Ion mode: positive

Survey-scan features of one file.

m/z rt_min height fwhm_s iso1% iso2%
346.098 2.11 2.1e2 3 22 -
334.147 2.13 8.4e1 4 - -
261.140 2.19 1.2e2 4 - -
158.963 2.44 8.7e1 17 13 -
247.124 2.46 1.3e2 3 - -
349.977 2.51 2.7e2 3 - -
121.087 2.55 1.5e2 3 - -
167.089 2.55 2.0e2 5 12 -
131.052 2.55 1.0e2 3 - -
384.096 2.64 1.4e2 4 - -
281.141 2.67 1.3e2 3 - -
220.109 2.71 6.5e2 3 13 -
242.092 2.71 9.5e1 2 - -
219.131 2.74 1.6e2 4 - -
158.962 2.82 8.2e1 29 - -
203.136 2.85 1.6e2 2 - -
219.047 2.85 8.5e1 4 - -
474.143 2.92 7.0e2 3 19 -
475.145 2.92 1.9e2 3 - -
298.085 3.04 2.7e2 3 - -
231.168 3.09 9.1e1 4 - -
229.148 3.09 8.8e1 10 - -
235.138 3.10 1.2e2 3 - -
448.166 3.14 9.0e2 3 25 -
189.072 3.19 1.5e2 4 - -
205.092 3.20 4.5e2 3 20 -
593.157 3.21 1.3e2 3 - -
413.118 3.21 1.0e2 4 - -
307.157 3.23 1.5e2 5 - -
561.200 3.26 3.2e2 4 - -
158.962 3.31 8.1e1 11 - -
757.155 3.34 1.2e2 3 - -
787.166 3.47 1.7e2 3 31 -
611.117 3.51 1.9e2 3 - -
438.166 3.57 2.3e2 3 - -
279.130 3.57 1.4e2 3 - -
1161.190 3.60 5.3e2 3 - -
563.102 3.60 2.2e2 3 - -
1742.261 3.60 1.8e2 3 - -
1741.282 3.60 1.6e2 2 - -
